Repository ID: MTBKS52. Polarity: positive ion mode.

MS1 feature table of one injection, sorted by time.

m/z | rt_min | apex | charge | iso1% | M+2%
148.469 | 18.11 | 1.0e1 | - | - | -
425.771 | 18.11 | 8.1e0 | - | - | -
138.959 | 18.11 | 5.1e0 | - | - | -
115.969 | 18.11 | 4.5e1 | - | - | -
241.884 | 18.11 | 3.6e1 | - | - | -
304.892 | 18.11 | 3.2e1 | - | - | -
146.980 | 18.11 | 1.7e1 | - | - | -
100.510 | 18.11 | 1.7e1 | - | - | -
452.804 | 18.11 | 6.2e0 | - | - | -
158.004 | 18.12 | 2.1e1 | - | - | -
127.457 | 18.12 | 1.8e1 | - | - | -
334.876 | 18.12 | 9.1e0 | - | - | -
264.865 | 18.13 | 1.1e1 | - | - | -
263.870 | 18.14 | 4.1e1 | - | - | -
131.972 | 18.14 | 2.1e1 | - | - | -
100.010 | 18.14 | 1.1e1 | - | - | -
109.965 | 18.14 | 9.1e0 | - | - | -
276.903 | 18.15 | 2.3e1 | - | - | -
136.461 | 18.15 | 8.1e0 | - | - | -
225.886 | 18.15 | 6.1e0 | - | - | -
137.991 | 18.16 | 8.1e0 | - | - | -
184.984 | 18.17 | 2.5e1 | - | - | -
149.952 | 18.17 | 2.1e1 | - | - | -
100.935 | 18.18 | 5.1e0 | - | - | -
117.939 | 18.19 | 3.1e1 | - | - | -
160.966 | 18.19 | 1.1e1 | - | - | -
259.890 | 18.20 | 4.5e1 | - | - | -
145.935 | 18.20 | 3.8e1 | - | - | -
217.860 | 18.21 | 1.5e1 | - | - | -
270.889 | 18.21 | 1.2e1 | - | - | -
206.924 | 18.21 | 7.0e0 | - | - | -
242.890 | 18.22 | 1.1e1 | - | - | -
180.994 | 18.22 | 9.1e0 | - | - | -
451.793 | 18.22 | 8.1e0 | - | - | -
316.798 | 18.22 | 7.1e0 | - | - | -
260.879 | 18.22 | 1.6e1 | - | - | -
129.954 | 18.22 | 1.1e1 | - | - | -
137.959 | 18.22 | 9.1e0 | - | - | -
375.804 | 18.22 | 8.1e0 | - | - | -
165.985 | 18.22 | 6.1e0 | - | - | -
408.787 | 18.23 | 5.3e1 | - | - | -
100.506 | 18.24 | 1.9e1 | - | - | -
140.958 | 18.25 | 1.7e1 | - | - | -
102.011 | 18.25 | 1.4e1 | - | - | -
238.364 | 18.25 | 7.1e0 | - | - | -
111.018 | 18.26 | 3.2e1 | - | - | -
158.002 | 18.26 | 1.9e1 | - | - | -
275.898 | 18.26 | 1.4e1 | - | - | -
176.968 | 18.26 | 5.2e0 | - | - | -
124.955 | 18.27 | 9.1e0 | - | - | -
108.964 | 18.27 | 1.3e1 | - | - | -
146.939 | 18.27 | 8.7e0 | - | - | -
300.903 | 18.27 | 6.3e0 | - | - | -
131.931 | 18.28 | 1.1e1 | - | - | -
141.001 | 18.29 | 1.4e1 | - | - | -
125.964 | 18.29 | 1.0e1 | - | - | -
296.834 | 18.29 | 6.1e0 | - | - | -
160.970 | 18.30 | 5.2e0 | - | - | -
318.789 | 18.31 | 2.0e1 | - | - | -
244.869 | 18.32 | 2.0e1 | - | - | -
184.986 | 18.32 | 1.4e1 | - | - | -
114.970 | 18.33 | 4.9e1 | - | - | -
145.934 | 18.33 | 4.2e1 | - | - | -
247.865 | 18.33 | 2.1e1 | - | - | -
156.966 | 18.33 | 1.6e1 | - | - | -
115.965 | 18.33 | 2.6e1 | - | - | -
130.011 | 18.34 | 8.1e0 | - | - | -
242.895 | 18.34 | 8.1e0 | - | - | -
361.798 | 18.34 | 7.1e0 | - | - | -
241.888 | 18.35 | 2.2e1 | - | - | -
108.959 | 18.35 | 7.2e0 | - | - | -
103.960 | 18.35 | 7.1e0 | - | - | -
110.019 | 18.36 | 3.3e1 | - | - | -
512.817 | 18.36 | 9.1e0 | - | - | -
234.953 | 18.37 | 7.1e0 | - | - | -
124.961 | 18.38 | 7.1e0 | - | - | -
100.962 | 18.38 | 5.3e0 | - | - | -
186.954 | 18.38 | 4.3e1 | - | - | -
145.929 | 18.38 | 3.8e1 | - | - | -
263.869 | 18.39 | 2.9e1 | - | - | -
145.953 | 18.40 | 2.2e1 | - | - | -
138.980 | 18.41 | 1.1e1 | - | - | -
274.860 | 18.41 | 9.1e0 | - | - | -
126.971 | 18.42 | 1.0e1 | - | - | -
235.872 | 18.43 | 1.5e1 | - | - | -
145.932 | 18.44 | 3.9e1 | - | - | -
412.765 | 18.44 | 7.1e0 | - | - | -
410.787 | 18.46 | 6.1e0 | - | - | -
143.961 | 18.47 | 5.0e1 | - | - | -
287.889 | 18.47 | 1.8e1 | - | - | -
107.953 | 18.48 | 1.6e1 | - | - | -
111.018 | 18.48 | 9.1e0 | - | - | -
186.963 | 18.49 | 3.9e1 | - | - | -
100.501 | 18.49 | 5.1e0 | - | - | -
135.948 | 18.50 | 2.2e1 | - | - | -
363.785 | 18.51 | 2.0e1 | - | - | -
185.990 | 18.51 | 9.1e0 | - | - | -
217.861 | 18.51 | 8.1e0 | - | - | -
130.007 | 18.51 | 7.1e0 | - | - | -
163.938 | 18.52 | 1.3e1 | - | - | -
117.940 | 18.53 | 4.5e1 | - | - | -
111.968 | 18.53 | 2.3e1 | - | - | -
154.965 | 18.53 | 1.9e1 | - | - | -
183.976 | 18.53 | 8.1e0 | - | - | -
156.971 | 18.53 | 8.1e0 | - | - | -
246.862 | 18.54 | 4.5e1 | - | - | -
100.930 | 18.54 | 2.0e1 | - | - | -
241.889 | 18.54 | 1.9e1 | - | - | -
126.968 | 18.54 | 1.0e1 | - | - | -
155.971 | 18.59 | 7.1e0 | - | - | -
258.886 | 18.60 | 4.7e1 | - | - | -
145.932 | 18.60 | 3.8e1 | - | - | -
182.984 | 18.60 | 2.4e1 | - | - | -
241.882 | 18.62 | 1.7e1 | - | - | -
137.966 | 18.62 | 8.1e0 | - | - | -
107.949 | 18.64 | 1.6e1 | - | - | -
453.782 | 18.64 | 1.2e1 | - | - | -
406.798 | 18.64 | 6.1e0 | - | - | -
149.950 | 18.65 | 5.1e0 | - | - | -
111.967 | 18.66 | 1.2e1 | - | - | -
114.968 | 18.67 | 2.6e1 | - | - | -
156.969 | 18.67 | 8.4e0 | - | - | -
244.878 | 18.67 | 8.1e0 | - | - | -
147.939 | 18.67 | 5.1e0 | - | - | -
303.886 | 18.68 | 1.3e1 | - | - | -
140.955 | 18.68 | 8.1e0 | - | - | -
135.947 | 18.69 | 2.4e1 | - | - | -
139.964 | 18.71 | 3.5e1 | - | - | -
218.861 | 18.71 | 6.1e0 | - | - | -
102.089 | 18.71 | 8.2e0 | - | - | -
363.802 | 18.73 | 8.4e0 | - | - | -
223.059 | 18.73 | 6.1e0 | - | - | -
107.953 | 18.74 | 2.1e1 | - | - | -
453.781 | 18.74 | 1.5e1 | - | - | -
100.932 | 18.75 | 2.5e1 | - | - | -
117.936 | 18.76 | 5.1e1 | - | - | -
163.943 | 18.76 | 1.5e1 | - | - | -
363.784 | 18.76 | 7.1e0 | - | - | -
106.997 | 18.76 | 7.1e0 | - | - | -
137.966 | 18.77 | 7.1e0 | - | - | -
244.869 | 18.78 | 6.1e0 | - | - | -
142.965 | 18.80 | 3.1e1 | - | - | -
137.958 | 18.82 | 1.1e1 | - | - | -
106.997 | 18.82 | 7.1e0 | - | - | -
112.959 | 18.82 | 1.7e1 | - | - | -
408.788 | 18.83 | 1.8e1 | - | - | -
102.020 | 18.83 | 6.1e0 | - | - | -
143.960 | 18.85 | 4.3e1 | - | - | -
128.952 | 18.85 | 4.1e1 | - | - | -
158.006 | 18.85 | 1.3e1 | - | - | -
116.949 | 18.85 | 1.2e1 | - | - | -
258.880 | 18.86 | 2.2e1 | - | - | -
145.934 | 18.87 | 4.5e1 | - | - | -
115.972 | 18.87 | 8.8e0 | - | - | -
135.945 | 18.88 | 3.6e1 | - | - | -
105.954 | 18.88 | 6.9e0 | - | - | -
235.867 | 18.91 | 1.0e1 | - | - | -
142.962 | 18.93 | 2.2e1 | - | - | -
176.968 | 18.93 | 6.1e0 | - | - | -
128.035 | 18.96 | 5.1e0 | - | - | -
115.963 | 18.98 | 7.1e0 | - | - | -
186.960 | 18.98 | 2.2e1 | - | - | -
114.964 | 18.98 | 1.5e1 | - | - | -
163.940 | 18.98 | 1.4e1 | - | - | -
102.092 | 18.98 | 9.1e0 | - | - | -
112.955 | 18.98 | 9.1e0 | - | - | -
102.011 | 18.98 | 8.1e0 | - | - | -
139.030 | 18.99 | 5.7e0 | - | - | -
139.969 | 19.01 | 2.6e1 | - | - | -
154.970 | 19.01 | 1.2e1 | - | - | -
135.948 | 19.02 | 3.7e1 | - | - | -
183.960 | 19.02 | 6.1e0 | - | - | -
111.969 | 19.04 | 8.8e0 | - | - | -
158.010 | 19.04 | 6.0e0 | - | - | -
100.936 | 19.04 | 2.4e1 | - | - | -
130.968 | 19.05 | 4.0e1 | - | - | -
235.871 | 19.07 | 8.1e0 | - | - | -
246.869 | 19.08 | 1.9e1 | - | - | -
128.955 | 19.12 | 3.2e1 | - | - | -
186.956 | 19.12 | 3.0e1 | - | - | -
106.995 | 19.12 | 1.1e1 | - | - | -
158.001 | 19.12 | 6.1e0 | - | - | -
142.962 | 19.14 | 1.7e1 | - | - | -
159.969 | 19.14 | 1.2e1 | - | - | -
163.940 | 19.15 | 1.8e1 | - | - | -
107.953 | 19.15 | 2.4e1 | - | - | -
146.939 | 19.16 | 2.5e1 | - | - | -
112.959 | 19.17 | 9.1e0 | - | - | -
235.868 | 19.19 | 1.2e1 | - | - | -
149.951 | 19.19 | 6.1e0 | - | - | -
126.959 | 19.20 | 7.1e0 | - | - | -
111.964 | 19.20 | 6.1e0 | - | - | -
114.970 | 19.22 | 1.2e1 | - | - | -
144.955 | 19.22 | 5.1e0 | - | - | -
223.907 | 19.24 | 6.1e0 | - | - | -
145.934 | 19.25 | 5.2e1 | - | - | -
102.092 | 19.26 | 1.4e1 | - | - | -
408.793 | 19.26 | 1.2e1 | - | - | -
146.934 | 19.28 | 2.0e1 | - | - | -
112.953 | 19.29 | 9.1e0 | - | - | -
